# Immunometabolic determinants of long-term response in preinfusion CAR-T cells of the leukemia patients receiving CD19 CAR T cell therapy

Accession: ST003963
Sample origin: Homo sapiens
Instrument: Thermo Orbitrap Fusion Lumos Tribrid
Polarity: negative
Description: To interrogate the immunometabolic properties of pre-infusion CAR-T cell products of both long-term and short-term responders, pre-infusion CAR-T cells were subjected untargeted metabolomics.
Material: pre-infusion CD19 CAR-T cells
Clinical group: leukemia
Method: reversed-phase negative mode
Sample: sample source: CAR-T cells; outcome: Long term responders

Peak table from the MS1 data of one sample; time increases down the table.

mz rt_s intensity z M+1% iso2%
733.0315 579 4.8e4 - - -
461.0439 579 4.7e4 - - -
202.0288 582 7.5e4 - - -
591.0287 582 4.8e4 - - -
202.0518 582 1.9e5 - - -
828.5768 582 1.6e5 - - -
351.1206 582 9.8e4 - - -
725.0443 582 6.1e4 - - -
433.0296 582 5.7e4 - - -
605.0055 582 5.7e4 - - -
750.5449 582 5.5e4 - - -
575.0548 582 5.4e4 - - -
571.0028 582 5.0e4 - - -
116.9327 582 5.0e4 - - -
224.9974 582 4.7e4 - - -
198.9841 582 4.7e4 - - -
202.0487 584 2.4e5 - - -
202.1026 584 2.3e5 - - -
202.0549 586 3.5e5 - - -
808.3131 586 1.5e5 - - -
202.2501 586 6.0e4 - - -
744.5546 586 4.9e4 - - -
385.0300 586 4.5e4 - - -
681.2975 588 6.3e4 - - -
693.0379 588 5.8e4 - - -
202.0370 590 1.6e5 - - -
310.9778 591 7.7e4 - - -
224.9965 591 4.9e4 - - -
116.9327 592 4.8e4 - - -
609.0183 593 5.8e4 - - -
792.5343 593 1.9e5 1 30 -
194.9070 593 5.1e4 - - -
297.0175 593 4.8e4 - - -
202.0516 597 1.8e5 - - -
201.6825 598 2.5e5 - - -
808.3128 598 1.5e5 - - -
202.0439 598 1.3e5 - - -
665.0425 598 5.4e4 - - -
591.0290 598 5.2e4 - - -
599.0358 598 5.2e4 - - -
255.0266 598 5.1e4 - - -
523.0411 598 4.8e4 - - -
234.9840 598 4.7e4 - - -
201.9991 601 7.3e4 - - -
808.2859 601 7.8e4 - - -
194.9069 603 7.3e4 - - -
202.1152 603 5.7e4 - - -
343.1407 603 5.6e4 - - -
370.9784 603 4.8e4 - - -
146.9661 603 4.8e4 - - -
573.0378 603 4.7e4 - - -
334.9774 603 4.7e4 - - -
202.1023 605 2.1e5 - - -
202.0371 605 1.5e5 - - -
572.9992 606 4.7e4 - - -
234.9839 607 4.9e4 - - -
202.4725 607 3.4e5 - - -
808.3131 607 1.6e5 - - -
500.9999 608 2.4e5 - - -
565.0124 608 2.3e5 - - -
488.9997 608 1.8e5 - - -
183.9922 608 1.8e5 - - -
202.1057 608 1.8e5 - - -
583.0403 608 1.7e5 - - -
118.9270 608 1.6e5 - - -
651.0281 608 1.4e5 - - -
830.5937 608 1.3e5 1 46 -
828.5764 608 1.1e5 - - -
697.0483 608 1.1e5 - - -
605.0058 608 9.6e4 - - -
549.0002 608 9.3e4 - - -
669.0179 608 9.3e4 - - -
330.9824 608 9.0e4 - - -
733.0307 608 8.6e4 - - -
711.0280 608 8.5e4 - - -
766.5412 608 8.2e4 - - -
722.5149 608 7.9e4 - - -
230.9883 608 7.6e4 - - -
200.8604 608 7.6e4 - - -
254.9875 608 7.6e4 - - -
438.9839 608 7.6e4 - - -
599.0360 608 7.5e4 - - -
573.0195 608 7.5e4 - - -
577.0326 608 7.2e4 - - -
528.9936 608 7.2e4 - - -
416.9813 608 7.2e4 - - -
613.0120 608 6.5e4 - - -
499.0408 608 6.5e4 - - -
637.0115 608 6.4e4 - - -
665.0432 608 6.3e4 - - -
204.9882 608 6.3e4 - - -
270.9817 608 6.1e4 - - -
870.5507 608 6.1e4 - - -
515.0521 608 6.0e4 - - -
344.9808 608 6.0e4 - - -
625.0128 608 6.0e4 - - -
571.0224 608 5.9e4 - - -
562.9955 608 5.7e4 - - -
462.9850 608 5.7e4 - - -
504.9936 608 5.7e4 - - -
743.0340 608 5.7e4 - - -
221.0038 608 5.6e4 - - -
639.0303 608 5.4e4 - - -
536.9989 608 5.4e4 - - -
443.0337 608 5.2e4 - - -
406.9776 608 5.2e4 - - -
219.0056 608 5.1e4 - - -
483.0278 608 5.0e4 - - -
617.0259 608 5.0e4 - - -
331.0211 608 4.8e4 - - -
116.9326 608 4.8e4 - - -
508.9872 608 4.8e4 - - -
261.0161 608 4.8e4 - - -
202.0455 608 1.9e5 - - -
826.5625 608 1.6e5 - - -
473.0245 608 7.3e4 - - -
609.0187 608 6.9e4 - - -
224.9968 608 6.3e4 - - -
597.0562 608 5.7e4 - - -
647.0519 608 5.7e4 - - -
306.9832 608 5.4e4 - - -
202.4748 609 3.4e5 - - -
201.3522 609 1.9e5 - - -
317.0236 612 5.5e4 - - -
370.9784 612 5.1e4 - - -
429.1958 614 1.8e5 - - -
142.9293 614 1.6e5 - - -
118.9270 614 1.6e5 - - -
202.1120 614 1.5e5 - - -
128.9288 614 1.3e5 - - -
102.9322 614 1.2e5 - - -
117.9192 614 1.0e5 - - -
130.9292 614 8.4e4 - - -
827.5663 614 6.4e4 - - -
743.5445 614 6.4e4 - - -
766.5407 614 5.3e4 - - -
722.5151 614 5.0e4 - - -
114.9343 614 2.5e5 - - -
133.9239 614 1.8e5 - - -
135.8950 614 1.3e5 - - -
113.9265 614 1.3e5 - - -
146.9221 614 9.5e4 - - -
293.1798 614 8.0e4 - - -
792.5341 614 5.8e4 - - -
118.9244 615 1.4e5 - - -
178.2930 615 1.1e5 - - -
808.2863 616 1.1e5 - - -
539.0351 616 5.3e4 - - -
623.0352 616 5.1e4 - - -
627.0298 616 5.0e4 - - -
625.0132 616 4.8e4 - - -
219.0055 616 4.6e4 - - -
224.9978 616 4.6e4 - - -
194.9070 616 5.4e4 - - -
617.0266 617 4.7e4 - - -
187.9422 618 8.7e4 - - -
173.9264 618 4.7e4 - - -
370.9786 618 4.6e4 - - -
258.9818 618 4.6e4 - - -
201.3520 618 2.0e5 - - -
295.0014 618 9.2e4 - - -
605.0061 618 5.3e4 - - -
198.9841 618 5.3e4 - - -
697.0492 618 5.2e4 - - -
201.0719 619 1.2e5 - - -
462.9851 619 5.2e4 - - -
169.0088 619 5.0e4 - - -
202.4726 620 3.0e5 - - -
202.0442 621 1.3e5 - - -
118.9270 621 1.3e5 - - -
792.5336 623 6.3e4 - - -
202.1194 623 6.1e4 - - -
826.5622 625 1.3e5 - - -
201.9988 625 1.0e5 - - -
742.5413 625 8.5e4 - - -
263.0136 625 5.7e4 - - -
625.0503 625 5.6e4 - - -
639.0300 625 5.6e4 - - -
270.9817 625 5.5e4 - - -
597.0560 625 5.4e4 - - -
441.0368 625 5.3e4 - - -
234.9839 625 4.8e4 - - -
701.0233 625 4.6e4 - - -
537.0183 628 2.4e5 - - -
202.0259 628 1.7e5 - - -
486.9841 628 9.4e4 - - -
378.9834 628 8.5e4 - - -
452.9812 628 6.1e4 - - -
743.0355 628 5.9e4 - - -
483.0275 628 5.8e4 - - -
236.9800 628 5.8e4 - - -
343.1406 628 5.7e4 - - -
219.0055 628 5.5e4 - - -
571.0224 628 4.6e4 - - -
543.0098 628 1.1e5 - - -
517.0314 628 1.1e5 - - -
476.9995 628 1.0e5 - - -
501.0185 628 9.5e4 - - -
390.9834 628 7.3e4 - - -
683.0334 628 7.1e4 - - -
589.0325 628 6.8e4 - - -
805.5796 628 6.7e4 - - -
377.0234 628 5.8e4 - - -
504.9935 628 5.7e4 - - -
317.0237 628 5.5e4 - - -
669.0184 628 5.5e4 - - -
277.0103 628 5.1e4 - - -
307.0195 628 5.1e4 - - -
725.0446 628 4.7e4 - - -
573.0196 628 4.7e4 - - -
414.9841 629 6.8e4 - - -
409.0301 629 4.9e4 - - -
306.9830 629 4.7e4 - - -
229.9982 629 4.6e4 - - -
331.0208 631 4.6e4 - - -
202.0319 632 6.3e4 - - -
202.0000 634 1.5e5 - - -
477.0374 634 5.4e4 - - -
808.3132 635 1.6e5 - - -
595.0230 636 1.0e5 - - -
559.0028 636 7.6e4 - - -
224.9966 636 7.0e4 - - -
599.0150 636 6.0e4 - - -
428.9809 636 5.9e4 - - -
422.9897 636 1.0e5 - - -
539.0351 636 7.0e4 - - -
462.9846 637 4.7e4 - - -
101.9339 637 2.8e5 - - -
490.9962 637 2.0e5 - - -
742.5414 637 8.2e4 - - -
830.5931 637 7.7e4 - - -
202.9917 637 7.3e4 - - -
356.9804 637 5.8e4 - - -
725.0444 637 5.4e4 - - -
258.9818 637 5.3e4 - - -
331.0212 637 5.2e4 - - -
443.0338 637 5.0e4 - - -
649.0334 637 4.6e4 - - -
277.0104 637 4.6e4 - - -
533.0064 638 2.2e5 - - -
569.0243 638 2.0e5 - - -
587.0150 638 1.8e5 - - -
579.0285 638 1.8e5 - - -
458.9901 638 1.6e5 - - -
434.9901 638 1.6e5 - - -
466.9966 638 1.5e5 - - -
456.9932 638 1.4e5 - - -
521.0065 638 1.3e5 - - -
464.9993 638 1.3e5 - - -
629.0253 638 1.2e5 - - -
262.9951 638 1.2e5 - - -
535.0026 638 1.1e5 - - -
575.0162 638 1.1e5 - - -
518.9905 638 1.1e5 - - -
410.9897 638 1.1e5 - - -
446.9902 638 1.0e5 - - -
615.0466 638 9.7e4 - - -
585.0193 638 9.1e4 - - -
487.0024 638 9.0e4 - - -
235.0001 638 8.9e4 - - -
470.9898 638 8.8e4 - - -
669.0180 638 8.2e4 - - -
567.0085 638 8.1e4 - - -
519.0090 638 7.9e4 - - -
599.0360 638 5.8e4 - - -
589.0329 638 5.7e4 - - -
463.0402 638 5.7e4 - - -
285.0172 638 5.5e4 - - -
353.0244 638 5.5e4 - - -
421.0300 638 5.4e4 - - -
135.0065 638 5.3e4 - - -
635.0163 638 5.3e4 - - -
433.0295 638 5.2e4 - - -
454.9778 638 5.0e4 - - -
493.0308 638 5.0e4 - - -
201.3520 639 3.2e5 - - -
593.4110 639 3.0e5 - - -
202.8095 639 3.0e5 - - -
202.4725 639 2.9e5 - - -
523.0026 639 2.2e5 - - -
555.0085 639 2.1e5 - - -
114.9343 639 1.9e5 - - -
481.0126 639 1.7e5 - - -
601.0308 639 1.7e5 - - -
495.0089 639 1.7e5 - - -
499.0035 639 1.6e5 - - -
550.9969 639 1.6e5 - - -
597.0191 639 1.5e5 - - -
454.9959 639 1.5e5 - - -
475.0024 639 1.4e5 - - -
531.0096 639 1.4e5 - - -
502.9962 639 1.4e5 - - -
553.0130 639 1.4e5 - - -
549.0183 639 1.4e5 - - -
497.0059 639 1.3e5 - - -
337.0300 639 1.3e5 - - -
512.9994 639 1.3e5 - - -
633.0371 639 1.3e5 - - -
511.0031 639 1.2e5 - - -
509.0060 639 1.2e5 - - -
647.0161 639 1.2e5 - - -
615.0095 639 1.2e5 - - -
426.9838 639 1.1e5 - - -
611.0350 639 1.1e5 - - -
557.0257 639 1.1e5 - - -
577.0126 639 1.0e5 - - -
545.0259 639 1.0e5 - - -
541.0132 639 1.0e5 - - -
366.9837 639 1.0e5 - - -
675.0469 639 9.8e4 - - -
223.0201 639 9.7e4 - - -
693.0376 639 9.5e4 - - -
471.0272 639 9.4e4 - - -
567.0289 639 9.4e4 - - -
593.0069 639 9.3e4 - - -
617.0261 639 9.2e4 - - -
591.0290 639 9.2e4 - - -
643.0412 639 9.0e4 - - -
528.9937 639 8.9e4 - - -
609.0187 639 8.7e4 - - -
369.0363 639 8.0e4 - - -
368.9796 639 7.8e4 - - -
639.0302 639 7.5e4 - - -
647.0522 639 7.5e4 - - -
543.0285 639 7.5e4 - - -
494.9907 639 7.5e4 - - -
472.9869 639 7.4e4 - - -
429.0373 639 7.0e4 - - -
657.0212 639 6.8e4 - - -
191.1079 639 6.8e4 - - -
589.0130 639 6.8e4 - - -
253.0106 639 6.8e4 - - -
701.0251 639 6.7e4 - - -
319.0199 639 6.4e4 - - -
174.9994 639 6.2e4 - - -
196.9861 639 6.1e4 - - -
483.0275 639 5.9e4 - - -
543.0474 639 5.4e4 - - -
263.0130 639 5.3e4 - - -
591.0097 639 4.7e4 - - -
255.0266 641 7.2e4 - - -
198.9841 641 4.8e4 - - -
808.3132 641 1.9e5 - - -
202.1146 641 1.1e5 - - -
202.1295 641 1.0e5 - - -
202.0253 641 8.8e4 - - -
317.0236 641 4.7e4 - - -
635.0165 642 5.6e4 - - -
607.0230 643 7.4e4 - - -
733.0308 643 4.6e4 - - -
118.9270 644 1.1e5 - - -
182.9851 644 5.4e4 - - -
171.0080 644 4.7e4 - - -
202.1023 645 2.8e5 - - -
201.0730 645 7.0e4 - - -
204.9898 645 6.2e4 - - -
202.0454 646 2.4e5 - - -
201.6862 646 1.8e5 - - -
202.1214 646 7.6e4 - - -
202.0742 646 5.0e4 - - -
742.5407 647 7.1e4 - - -
603.0101 647 6.4e4 - - -
647.0520 647 5.1e4 - - -
543.0288 647 5.1e4 - - -
520.9863 647 4.7e4 - - -
344.9812 647 4.6e4 - - -
236.9800 648 4.9e4 - - -
641.0261 649 4.8e4 - - -
202.0995 650 3.2e5 - - -
201.6827 650 2.5e5 - - -
202.0410 650 1.3e5 - - -
118.9264 652 9.0e4 - - -
830.5929 652 5.4e4 - - -
231.9319 653 2.3e5 - - -
392.9809 653 7.6e4 - - -
697.0485 653 6.0e4 - - -
599.0153 653 5.7e4 - - -
701.0252 653 5.7e4 - - -
194.9069 653 5.8e4 - - -
135.8950 654 7.3e4 - - -
609.0189 654 6.1e4 - - -
136.8920 654 2.0e5 - - -
202.1192 654 9.5e4 - - -
665.0429 654 8.1e4 - - -
635.0162 654 7.6e4 - - -
178.2923 654 5.4e4 - - -
711.0280 655 7.9e4 - - -
445.0313 655 4.7e4 - - -
619.0214 656 1.8e5 - - -
202.1088 656 1.3e5 - - -
583.0030 656 1.3e5 - - -
424.9870 656 1.1e5 - - -
563.0163 656 9.8e4 - - -
661.0314 656 9.8e4 - - -
637.0117 656 9.4e4 - - -
675.0474 656 7.0e4 - - -
743.0340 656 6.4e4 - - -
589.0328 656 6.3e4 - - -
715.0398 656 6.1e4 - - -
721.0319 656 5.2e4 - - -
